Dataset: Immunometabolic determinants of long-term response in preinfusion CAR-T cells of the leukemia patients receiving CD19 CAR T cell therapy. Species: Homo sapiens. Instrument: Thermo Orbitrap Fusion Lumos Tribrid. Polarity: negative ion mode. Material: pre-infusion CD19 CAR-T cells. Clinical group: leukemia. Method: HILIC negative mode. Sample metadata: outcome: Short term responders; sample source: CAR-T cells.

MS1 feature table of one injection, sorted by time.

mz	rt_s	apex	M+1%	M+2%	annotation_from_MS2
85.0043	221	1.7e6	-	-	C2HN2O2-
135.9452	223	2.2e6	-	-
134.0472	224	4.9e5	-	-	C5H5N5 [M-H]-
202.0931	226	3.6e5	-	-
134.0472	226	5.1e5	-	-	C5H5N5 [M-H]-
112.9857	228	4.9e6	-	-
75.0087	232	3.9e5	-	-
119.0170	233	8.3e5	-	-
112.9856	233	4.9e6	-	-
112.9858	236	4.5e6	-	-
202.0897	237	3.9e5	-	-
112.9856	239	4.9e6	-	-
202.0888	240	4.7e5	-	-
112.9858	243	4.1e6	-	-
119.0350	245	6.3e5	-	-	C4H7O4-
134.0472	247	5.7e5	-	-	C5H5N5 [M-H]-
291.9886	249	3.5e5	-	-
112.9858	250	4.4e6	-	-
135.0312	252	2.0e6	-	-	C5H3N4O-
121.0295	252	3.4e5	-	-
75.0087	253	3.9e5	-	-
112.9858	256	4.2e6	-	-
202.0895	256	3.4e5	-	-
122.0840	258	3.9e5	-	-
112.9856	260	4.1e6	-	-
134.0472	262	7.4e5	-	-	Adenine, C5H5N5 [M-H]-
202.0643	264	4.1e5	-	-
116.9285	264	2.0e6	-	-
141.0169	264	6.4e5	-	-
87.0087	265	3.4e5	-	-
234.9757	266	5.2e5	6	40
75.0087	266	4.0e5	-	-
217.0028	268	4.8e5	7	-
118.9182	268	3.8e5	-	-
243.0620	277	1.4e6	9	-
306.0577	279	1.2e6	9	-	C9H12N3O9-
135.0312	280	2.5e6	6	-	C5H3N4O-
119.0170	282	4.1e5	-	-
207.0851	288	1.2e6	11	-
85.0044	300	1.0e6	-	-	C2HN2O2-
119.0170	301	4.9e5	-	-
172.9578	304	8.1e5	-	-
232.9246	304	7.0e5	-	-
256.9610	304	3.6e5	-	-
196.9947	304	3.4e5	-	-
187.8611	307	3.5e5	-	-
170.8332	307	5.5e5	4	61
168.8362	307	3.8e5	-	-
255.8221	308	4.3e6	-	-
257.8190	308	4.1e6	-	-
259.8160	308	1.3e6	-	-
219.8453	308	5.6e5	-	-
261.8923	308	5.3e5	-	-
263.8893	308	3.3e5	-	-
162.8392	308	1.1e6	10	35
245.0930	308	6.3e5	15	-	C13H13N2O3-
263.9497	308	5.0e5	11	32
92.9281	309	4.1e5	-	-
197.8084	309	4.0e6	2	45
195.8113	309	3.3e6	2	-
153.8687	309	5.7e5	-	-
201.8031	309	4.3e5	-	-
155.8658	309	3.8e5	-	-
87.0088	319	3.4e5	-	-
160.8422	325	2.3e6	-	-
162.8392	325	2.1e6	-	-
164.8362	325	6.2e5	-	-
267.0733	326	3.3e6	11	1
303.0502	327	5.9e5	9	27
70.9461	334	4.6e5	-	-
72.9431	334	3.6e5	-	-
206.1012	335	5.1e5	10	-
102.0197	335	4.7e5	4	-	C3H4NO3-
75.0088	336	1.5e6	-	-
129.0194	336	4.2e5	5	-
116.0354	336	3.9e5	-	-
121.0445	337	1.6e6	5	1
151.0709	337	1.6e6	-	-
88.0041	337	1.5e6	-	-
128.0354	337	1.1e6	6	-	C5H6NO3-
131.0351	337	3.4e5	5	-	Glutaric acid, C5H8O4 [M-H]-
112.9993	337	1.0e6	-	-
87.0088	339	3.9e5	4	-
134.8947	341	3.6e6	-	-
136.8918	341	1.2e6	-	-
135.8948	341	4.3e5	5	34
197.8084	341	3.4e6	2	47
195.8113	341	2.8e6	-	-
92.9281	341	1.0e6	-	-
153.8687	341	8.3e5	-	-
94.9251	341	7.3e5	-	-
201.8029	341	4.0e5	-	-
155.8658	342	5.6e5	-	-
191.0199	343	4.0e5	7	-	Citric acid, C6H8O7 [M-H]-
255.8221	343	2.2e6	-	-
257.8191	343	2.2e6	-	-
259.8161	343	7.0e5	-	-
263.9497	343	4.5e5	11	33
223.0288	345	4.5e5	5	95
119.0350	346	5.1e5	-	-
119.0170	346	7.3e5	5	4
89.0244	347	3.8e6	3	-
208.9343	348	1.6e6	-	-
210.9313	348	6.7e5	-	-
286.9119	348	5.7e5	-	-
255.8221	351	1.8e6	-	-
257.8190	351	1.7e6	-	-
189.0340	351	5.5e5	6	5	C6H9N2O3S-
259.8160	351	5.5e5	-	-
197.8083	351	4.5e5	-	-
195.8112	351	3.7e5	-	-
116.9286	352	7.7e5	-	-
119.0170	356	5.6e5	-	-
119.0170	359	6.3e5	-	-
89.0244	360	3.8e6	-	-
155.0018	360	6.8e5	-	-
202.0898	360	3.8e5	-	-
202.0895	362	3.3e5	-	-
223.0336	363	4.9e5	-	-
165.0750	363	2.5e7	9	-
134.0473	363	1.1e6	-	-	Adenine, C5H5N5 [M-H]-
148.0486	363	1.0e6	8	-
119.0170	363	5.4e5	-	-
164.0718	363	3.4e5	-	-
247.0780	364	1.3e6	11	-
287.9941	364	2.6e6	13	2
119.0170	365	5.6e5	-	-
128.0354	365	4.1e5	-	-	C5H6NO3-
89.0244	368	1.9e6	-	-
119.0350	368	5.1e5	-	-
282.0843	369	4.4e5	10	-	Guanosine, C10H13N5O5 [M-H]-
141.0169	370	4.0e6	-	-
116.9286	370	5.0e5	-	-
232.9246	371	7.4e5	-	-
172.9579	372	9.1e5	-	-
112.9993	372	5.9e5	-	-
146.9660	373	9.5e5	-	-
116.9286	374	4.3e5	-	-
225.0295	377	6.4e5	-	-
309.0422	377	1.8e6	8	2
206.0218	377	9.4e5	6	-
85.0044	377	6.8e5	-	-
203.0473	377	5.6e5	8	-
121.0446	378	7.2e7	0	1
287.0601	378	1.3e6	8	-
265.0781	378	4.4e6	9	2
121.0444	379	1.0e8	0	1
77.0546	379	9.7e6	3	-
122.0477	379	4.8e6	-	-
120.0385	379	1.9e6	-	-
290.0038	379	3.9e5	-	-
88.0671	380	2.9e6	-	-
339.0685	380	1.1e6	5	2
202.0877	380	6.1e5	-	-
202.0899	380	5.9e5	-	-
106.0777	380	3.8e6	-	-
102.0277	380	1.8e6	5	-
317.0865	380	1.5e6	4	-
75.0090	380	8.4e5	-	-
201.9982	380	5.6e5	-	-
151.0708	381	6.6e7	0	1
150.0676	381	2.9e6	-	-
295.1045	381	2.0e6	5	1
86.0514	381	9.0e5	-	-
173.0527	381	4.3e6	-	-
106.0776	381	3.7e6	-	-
88.0670	381	2.9e6	-	-
369.0946	381	1.9e6	-	-
117.0195	381	1.8e6	-	-
347.1128	381	1.7e6	-	-
325.1309	381	9.7e5	-	-
186.0772	382	3.1e6	8	-	C8H12NO4-
217.0482	382	2.7e6	6	30
119.0171	383	5.1e5	-	-
255.0557	383	7.7e5	-	-
244.0673	383	3.4e5	10	-
141.0170	385	8.5e6	4	1
119.0170	385	5.3e5	6	-
172.9579	386	8.3e5	-	-
232.9246	386	5.7e5	-	-
268.0801	386	3.9e5	10	-
223.0199	386	3.5e5	8	-
128.0354	386	3.4e5	-	-	C5H6NO3-
121.0445	387	3.9e6	-	-
146.9660	388	5.8e5	-	-
128.0354	388	4.3e5	-	-	C5H6NO3-
119.0170	390	4.9e5	-	-
181.0718	390	5.6e6	6	1
88.0040	390	5.3e5	-	-
85.0044	392	6.6e5	-	-	C2HN2O2-
132.9465	392	6.3e5	3	35
142.9752	393	5.9e5	4	8
156.9908	393	5.2e7	5	8
352.9447	393	5.1e6	8	20
450.9218	393	2.7e6	10	28
254.9677	393	2.0e6	7	14
548.8990	393	1.1e6	13	37
646.8767	393	6.6e5	15	48
202.0643	393	5.1e5	-	-
202.0901	393	4.8e5	-	-
221.0306	396	5.1e5	-	-
119.0171	396	5.1e5	-	-
146.9660	403	8.6e5	-	-
232.9755	403	5.5e5	10	-
121.0446	404	1.3e6	-	-
89.0244	404	1.2e6	-	-	C3H5O3-
75.0089	406	1.3e6	-	-
112.9993	408	5.1e5	4	-
287.9942	409	2.3e6	13	2
206.1245	409	8.4e5	8	-
112.9857	410	1.5e6	-	-
89.0244	410	1.2e6	-	-
88.0040	410	6.2e5	-	-
128.0354	410	5.7e5	-	-	C5H6NO3-
171.0663	410	3.6e5	9	-
124.1219	410	1.1e7	6	1
75.0087	410	1.6e6	2	-
131.0349	410	1.3e6	5	-	C5H7O4-
134.0473	410	1.2e6	-	-	Adenine, C5H5N5 [M-H]-
119.0350	410	6.0e5	-	-
112.9993	410	5.4e5	-	-
181.0718	411	3.2e6	6	1
117.0193	411	2.1e6	4	27
172.9579	411	1.5e6	-	-
155.0018	411	5.3e5	-	-
244.0673	411	4.3e5	8	-
186.0772	411	1.5e6	8	-	C8H12NO4-
217.0482	411	1.1e6	7	33
103.0037	411	7.2e5	-	-
154.9475	412	3.4e5	-	-
232.9247	412	7.9e5	-	-
124.0074	413	2.3e6	2	4	C2H7NO3S [M-H]-
85.0044	414	5.9e5	-	-
206.0096	414	3.6e5	-	-
119.0170	415	8.3e5	-	-
221.0307	415	6.4e5	-	-
116.9725	415	1.4e6	-	-
112.9857	416	7.4e5	-	-
221.0042	416	6.3e5	-	-
303.0074	416	3.3e5	-	-
178.2908	416	6.2e5	-	-
88.0040	416	3.7e5	-	-
202.0572	417	2.1e6	-	-
118.9696	417	7.9e5	-	-
116.9726	417	2.2e6	-	-
362.9821	417	1.2e6	-	-
280.9787	417	8.3e5	-	-
127.9967	417	7.3e5	-	-
178.2941	417	5.9e5	-	-
608.9919	417	4.1e5	-	-
140.7860	417	3.8e5	-	-
202.0896	418	6.8e6	-	-
202.0932	418	5.2e6	-	-
202.0611	418	4.2e6	-	-
127.0014	418	4.0e6	6	-
201.6823	418	1.4e6	-	-
209.0038	418	6.9e5	-	-
444.9854	418	6.5e5	-	-
526.9887	418	4.5e5	-	-
701.0247	418	4.3e5	-	-
141.0170	419	3.5e8	0	1
305.0231	419	1.1e8	9	2
387.0263	419	1.0e8	11	2
469.0293	419	6.2e7	12	3
223.0200	419	5.9e7	6	1
551.0328	419	4.4e7	14	4
633.0366	419	2.6e7	18	5
715.0402	419	1.7e7	20	6
797.0439	419	4.1e6	25	-
291.0077	419	2.1e6	-	-
373.0108	419	1.8e6	11	-
202.0994	419	1.7e6	-	-
455.0142	419	1.2e6	16	-
537.0174	419	8.8e5	-	-
202.1056	419	8.6e5	-	-
619.0209	419	7.0e5	22	-
201.6787	419	3.8e5	-	-
205.2062	419	3.7e5	-	-
756.0435	419	3.4e5	-	-
142.0202	419	1.6e7	1	-
202.4750	419	1.4e6	-	-
85.0044	419	6.4e5	-	-
141.2476	419	3.7e5	-	-
201.6864	420	1.2e6	-	-
202.0517	420	1.2e6	-	-
202.0644	420	8.1e6	-	-
202.0581	420	5.0e6	-	-
202.0961	420	3.6e6	-	-
201.9987	420	2.3e6	-	-
141.0102	420	1.9e6	-	-
202.1023	420	1.6e6	-	-
201.3521	420	1.1e6	-	-
202.8093	420	1.0e6	-	-
201.0714	420	8.9e5	-	-
141.0269	420	6.7e5	-	-
89.8136	420	5.3e5	-	-
141.0226	421	3.9e6	7	4
141.0238	421	3.1e6	-	-
141.0250	421	1.4e6	-	-
305.0393	421	8.4e5	-	-
468.9902	421	3.6e5	-	-
199.0226	421	5.2e5	-	-
141.0292	421	5.0e5	-	-
202.1223	422	3.8e5	-	-
232.9248	423	4.6e5	-	-
303.0075	424	7.2e5	-	-
221.0043	426	1.3e6	-	-
385.0109	426	3.5e5	-	-
119.0170	426	7.8e5	-	-
117.0194	427	2.3e6	-	-	C4H5O4-
157.0119	427	5.1e5	-	-
119.0170	428	1.2e6	5	4
85.0043	428	6.2e5	-	-
179.0381	428	4.8e5	5	-
221.0306	429	1.2e6	-	-
121.0444	429	9.1e5	4	-
225.0293	429	4.5e5	-	-
143.9913	429	4.5e5	-	-
483.1006	432	5.7e5	14	-
565.1039	432	3.5e5	18	-
151.0707	433	1.1e6	-	-
85.0043	433	7.2e5	-	-
173.0526	433	4.5e5	-	-
124.1219	434	6.1e5	-	-
75.0087	435	8.5e5	-	-
202.0900	436	9.4e5	-	-
85.0043	439	7.2e5	-	-
124.1219	440	5.4e5	-	-
119.0170	441	6.3e5	-	-
202.0612	441	4.0e5	-	-
237.0913	441	4.0e7	9	4
319.0944	441	4.2e6	9	4
322.0690	441	9.6e5	8	3
401.0975	441	7.6e5	12	3
287.9941	441	7.4e5	-	-
497.1722	441	6.3e5	17	8
85.0043	444	7.8e5	-	-
146.9660	445	6.3e5	-	-
124.1219	460	3.7e5	-	-
119.0170	462	6.1e5	-	-
73.0295	463	3.4e5	-	-
124.1219	464	3.6e5	-	-
119.0170	465	6.0e5	-	-
254.9609	465	4.4e5	-	-
155.0018	465	1.0e6	-	-
314.9278	465	5.1e5	-	-
202.0931	465	4.5e5	-	-
94.9806	467	3.6e5	-	-
119.0170	470	6.2e5	-	-
89.0244	472	7.2e5	-	-	C3H5O3-
245.0430	474	4.6e5	9	-	C6H14O8P-
202.0643	475	5.9e5	-	-
341.1087	475	1.3e7	13	-
377.0853	475	2.8e6	13	29
401.1298	475	2.3e6	-	-
404.1044	475	1.9e6	13	-
423.1121	475	8.7e5	-	-
119.0350	475	5.7e5	-	-
202.0611	475	3.5e5	-	-
483.1330	476	5.4e5	-	-
202.0932	476	3.6e5	-	-
75.0088	476	7.3e5	-	-
89.0245	476	7.0e5	-	-
119.0170	478	7.1e5	-	-
402.1334	479	3.5e5	-	-
343.1137	479	3.4e5	-	-
85.0044	482	7.0e5	-	-	C2HN2O2-
347.0750	483	5.1e5	12	31
119.0170	488	5.9e5	-	-
119.0170	491	5.9e5	-	-
242.0797	492	8.7e5	7	-	C7H17NO6P-
316.1165	492	6.7e5	10	-
145.0619	493	8.4e5	5	-	C5H9N2O3-
85.0043	495	5.9e5	-	-
104.0354	497	4.4e5	4	-	C3H6NO3-
215.0325	502	8.8e5	6	31
131.0462	502	4.3e5	-	-
179.0561	502	4.7e6	6	1
239.0771	502	2.9e6	9	1	C8H15O8-
214.0483	505	3.1e6	6	1	C5H13NO6P-
117.0193	505	1.8e6	4	-	C4H5O4-
232.9754	508	1.3e6	9	-
134.0472	508	1.2e6	-	-	Adenine, C5H5N5 [M-H]-
75.0087	508	8.8e5	-	-
268.9420	509	4.2e5	7	4
141.0169	510	3.3e6	-	-
292.8913	510	1.8e6	-	-
195.0512	510	1.3e6	7	-	C6H11O7-
196.9947	510	8.3e5	-	-
286.9118	510	6.7e5	-	-
133.0143	510	5.8e5	-	-	C4H5O5-
370.8686	510	4.7e5	25	18
292.9457	510	4.6e5	-	-
234.9214	511	4.8e5	-	-
202.0899	512	4.5e5	-	-
256.9609	512	1.3e6	-	-
172.9579	513	3.8e6	-	-
346.0556	513	2.0e6	12	2	C10H13N5O7P-
208.9342	513	1.8e6	-	-
154.9474	513	8.8e5	-	-
